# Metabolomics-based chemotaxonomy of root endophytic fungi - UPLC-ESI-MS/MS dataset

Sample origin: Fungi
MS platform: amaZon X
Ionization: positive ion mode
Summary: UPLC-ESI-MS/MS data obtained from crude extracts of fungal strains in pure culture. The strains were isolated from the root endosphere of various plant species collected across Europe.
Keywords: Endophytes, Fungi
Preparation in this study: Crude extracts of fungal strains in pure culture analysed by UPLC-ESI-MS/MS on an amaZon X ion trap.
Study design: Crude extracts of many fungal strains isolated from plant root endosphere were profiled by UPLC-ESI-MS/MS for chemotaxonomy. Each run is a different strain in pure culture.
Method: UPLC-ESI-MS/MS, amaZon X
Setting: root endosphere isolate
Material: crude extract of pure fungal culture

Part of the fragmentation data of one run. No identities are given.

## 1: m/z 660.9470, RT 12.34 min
m/z: 262.990,293.007,375.959,380.117,381.117,382.172,475.153,489.523,499.164,537.225,561.210,561.929,577.009,578.020,578.988,627.331,629.242,641.451,641.884,642.539,643.411,644.285
relative abundance: 6,10,10,100,32,8,8,7,14,11,7,7,13,17,10,10,7,14,7,12,31,16

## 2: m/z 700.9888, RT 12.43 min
m/z: 282.285,347.137,387.147,407.033,424.247,613.230,634.533,646.485,646.696,647.597,648.574,664.555,665.225,665.606,666.500,681.785,682.629,683.623,684.694
relative abundance: 3,1,1,2,1,2,2,3,1,2,1,16,1,6,2,2,100,45,9

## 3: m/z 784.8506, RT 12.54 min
m/z: 268.160,461.032,471.175,501.300,502.188,529.141,598.386,699.613,700.249,700.524,701.341,703.224,722.446,734.804,740.348,764.373,765.432,766.299,767.595,779.539,780.475,782.704
relative abundance: 63,34,42,53,45,55,29,41,49,30,38,37,72,47,40,100,73,29,30,33,53,32

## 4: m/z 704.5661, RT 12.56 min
m/z: 232.017,233.066,249.994,350.015,351.011,352.024,368.046,369.057,477.108,478.151,495.125,577.234,578.239,579.223,590.207,666.582,669.492,683.689,684.591,685.419,687.490,688.462
relative abundance: 14,2,4,100,22,3,10,2,24,6,2,98,28,4,2,2,2,5,13,4,2,2

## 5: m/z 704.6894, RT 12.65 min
m/z: 232.032,232.989,250.016,350.029,351.016,352.096,367.994,368.975,477.115,478.104,495.098,496.141,577.235,578.217,579.155,660.319,683.671,684.602,685.473
relative abundance: 15,3,3,85,17,2,9,2,28,6,2,1,100,30,4,1,2,5,2

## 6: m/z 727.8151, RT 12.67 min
m/z: 210.075,211.031,228.060,432.047,433.202,455.046,473.125,555.242,556.182,654.241,682.344,683.329,684.348,709.461,711.508
relative abundance: 27,3,6,1,2,5,1,5,1,2,100,40,6,1,1

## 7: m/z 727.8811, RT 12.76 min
m/z: 210.048,211.033,227.974,283.161,429.035,433.049,434.112,435.070,449.091,455.161,555.225,556.198,654.309,681.741,682.335,683.142,683.404,684.368,709.366,709.613,710.435,711.482
relative abundance: 19,5,5,3,3,6,2,2,2,2,10,3,2,3,100,15,24,6,2,2,4,3

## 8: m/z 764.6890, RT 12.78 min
m/z: 210.043,235.987,480.286,482.259,484.245,500.341,502.347,512.092,623.381,654.425,681.691,682.369,683.336,684.451,702.944,703.465,705.419,722.522,744.591,745.409,746.489,747.372
relative abundance: 3,3,2,9,15,3,7,1,2,2,2,100,43,1,1,1,1,1,2,1,2,1

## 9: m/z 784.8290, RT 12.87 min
m/z: 423.050,455.111,501.118,529.193,530.152,604.242,666.336,681.408,697.401,708.505,722.504,736.589,740.530,752.585,755.403,756.451,764.564,765.504,766.457,767.024,767.478,782.696
relative abundance: 47,37,42,67,65,40,68,46,70,42,100,43,42,95,65,49,97,50,55,45,52,83

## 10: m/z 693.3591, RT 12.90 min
m/z: 307.042,310.103,379.984,435.026,436.980,448.092,505.166,552.305,579.286,581.065,610.257,611.165,611.997,613.149,614.251,657.292,659.402,673.470,674.425,675.278,676.419,691.467
relative abundance: 39,100,53,54,41,57,71,73,48,42,38,47,59,56,72,72,41,46,60,39,82,94

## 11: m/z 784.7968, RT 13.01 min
m/z: 362.897,370.928,375.241,429.080,442.015,490.061,502.208,503.130,505.948,529.199,559.147,571.166,607.472,653.456,699.474,701.247,714.375,725.437,740.536,766.481,767.497,782.663
relative abundance: 44,39,37,41,38,42,44,48,37,42,39,42,48,45,80,53,55,50,100,59,85,56

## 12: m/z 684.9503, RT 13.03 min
m/z: 251.110,282.093,283.141,300.156,389.094,405.080,456.264,630.587,631.627,648.620,649.019,649.549,650.583,665.711,666.633,667.623,668.615
relative abundance: 1,5,3,1,1,1,1,3,2,10,1,5,1,1,100,46,11

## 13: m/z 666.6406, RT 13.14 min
m/z: 226.896,282.064,283.155,284.139,309.154,310.175,311.222,312.081,353.103,409.054,493.056,541.085,566.346,583.166,598.182,608.275,609.327,647.451,648.104,648.564,649.543,664.444
relative abundance: 6,4,100,16,76,18,8,2,3,5,2,2,2,4,2,6,5,5,4,6,6,5

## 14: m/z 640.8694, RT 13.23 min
m/z: 230.991,283.127,284.081,285.015,342.365,344.991,351.022,453.108,523.263,557.109,559.070,567.180,581.374,593.324,595.397,596.373,597.085,603.391,621.246,622.342,623.301,625.427
relative abundance: 2,100,15,2,3,3,3,3,2,3,2,3,2,2,5,2,2,3,6,2,11,5

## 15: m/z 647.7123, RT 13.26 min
m/z: 217.866,234.902,290.928,291.988,329.001,347.061,384.989,386.005,423.067,441.076,442.035,442.202,443.080,479.087,519.262,536.196,565.103,591.328,592.279,613.496,628.563,630.409
relative abundance: 5,10,11,5,17,21,29,13,7,100,25,5,9,7,5,6,5,52,23,8,5,6

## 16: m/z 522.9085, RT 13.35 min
m/z: 268.210,270.210,271.168,296.198,297.150,298.193,298.699,299.174,300.189,506.454
relative abundance: 4,76,12,4,2,100,1,15,2,2

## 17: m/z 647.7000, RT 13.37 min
m/z: 234.903,290.935,329.015,330.077,347.035,366.962,385.051,386.020,441.076,442.165,535.202,543.268,587.302,591.332,592.278,593.278,603.389,613.327,628.301,628.574,629.397,630.394
relative abundance: 18,14,17,9,19,12,49,10,100,31,8,10,10,98,23,12,10,12,10,8,24,22

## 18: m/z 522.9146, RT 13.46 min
m/z: 160.960,176.928,212.928,268.303,270.176,271.241,272.335,283.076,292.959,298.187,299.250,313.241,338.928,420.897,441.147,448.929,464.303,478.962,479.272,503.202,505.276,507.176
relative abundance: 3,4,4,3,71,19,2,6,3,100,12,3,7,2,5,3,4,4,4,4,4,4

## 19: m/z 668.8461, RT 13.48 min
m/z: 228.840,283.148,284.166,285.124,311.146,312.133,313.147,333.004,390.964,423.074,541.085,543.216,585.093,623.199,630.453,631.267,631.449,633.411,634.427,649.348,650.325,651.356
relative abundance: 2,83,21,2,100,25,2,2,2,1,1,2,3,2,2,2,1,3,1,2,1,2

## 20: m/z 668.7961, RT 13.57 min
m/z: 234.834,283.123,284.118,284.963,311.125,312.084,350.991,363.022,425.113,443.094,533.085,584.286,585.219,586.158,587.352,607.213,608.277,631.269,632.527,633.312,649.300,652.435
relative abundance: 8,86,17,12,100,14,9,10,9,13,9,10,32,17,8,7,9,12,14,19,12,12

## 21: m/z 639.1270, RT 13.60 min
m/z: 283.077,284.196,300.178,311.138,357.080,358.058,359.079,427.145,517.227,557.317,566.687,579.318,579.581,580.534,593.367,594.241,599.428,619.429,620.374,621.263,622.412,637.500
relative abundance: 100,33,18,98,13,14,16,16,16,17,17,46,17,21,15,17,13,44,14,17,28,19

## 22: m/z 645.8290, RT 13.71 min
m/z: 337.125,346.991,359.015,385.078,390.994,430.459,441.657,463.150,479.056,482.053,503.116,519.159,560.117,563.164,564.216,565.165,591.270,599.443,600.474,615.332,627.406,628.442
relative abundance: 96,28,28,26,47,27,31,100,33,27,25,60,25,61,30,68,27,24,30,33,69,35

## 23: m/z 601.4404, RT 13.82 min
m/z: 271.959,311.128,333.897,373.084,399.041,405.147,413.261,414.962,418.950,432.085,476.076,478.272,507.461,520.185,539.270,545.330,555.493,557.314,582.486,583.356,584.302,599.339
relative abundance: 15,15,9,11,11,10,10,16,9,10,10,10,10,9,10,9,9,17,36,17,22,100

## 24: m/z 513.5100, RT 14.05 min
m/z: 228.772,256.267,311.147,341.082,360.272,361.802,366.865,386.929,396.189,434.084,435.114,466.179,468.022,469.178,483.178,494.333,496.242,511.297
relative abundance: 38,5,32,14,26,13,13,53,73,44,11,18,46,26,24,34,100,54

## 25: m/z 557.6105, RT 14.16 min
m/z: 252.085,312.021,361.053,370.880,377.178,422.959,457.178,476.146,497.270,514.460,515.365,522.370,527.264,538.224,538.454,538.556,539.278,539.613,540.266,540.641,541.428,555.397
relative abundance: 12,12,26,33,11,13,11,8,28,7,23,26,11,61,68,15,100,12,26,16,45,8

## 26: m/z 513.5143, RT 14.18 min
m/z: 226.114,228.971,249.147,254.124,256.022,257.047,262.990,326.709,329.145,434.085,466.305,470.147,495.062,497.118,497.361
relative abundance: 13,57,33,30,25,5,24,22,13,35,17,7,100,20,16

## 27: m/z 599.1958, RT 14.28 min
m/z: 219.992,220.960,256.897,282.212,311.169,334.976,344.003,345.178,352.272,415.082,428.873,469.138,518.164,519.306,527.272,535.343,552.181,569.178,580.239,581.272,582.419,597.232
relative abundance: 41,30,38,29,28,30,48,38,38,33,39,30,26,30,26,42,31,28,82,30,100,42

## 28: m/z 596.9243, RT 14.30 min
m/z: 214.959,271.034,311.117,312.966,313.084,315.107,316.902,317.082,327.007,341.116,361.119,414.951,467.929,475.057,515.025,519.240,532.335,551.233,559.459,579.333,580.338,595.368
relative abundance: 23,31,65,78,21,52,27,43,24,37,33,41,23,100,43,39,37,23,24,26,24,40

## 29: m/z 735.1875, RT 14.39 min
m/z: 385.166,386.104,501.242,502.214,503.218,517.240,518.287,518.633,519.227,520.202,533.231,635.379,652.681,653.323,654.291,655.252,656.254,729.498,730.527,731.547,732.600,733.508
relative abundance: 29,8,79,31,5,9,6,4,55,18,5,2,4,100,30,6,2,4,3,6,4,5

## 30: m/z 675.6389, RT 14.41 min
m/z: 231.928,284.907,319.053,335.022,388.991,389.979,418.941,420.017,421.078,436.899,541.235,542.206,555.122,563.182,591.188,593.527,594.147,603.384,629.935,657.334,658.328,673.470
relative abundance: 11,7,6,6,74,24,76,15,8,6,100,24,6,8,5,6,6,5,6,27,18,28
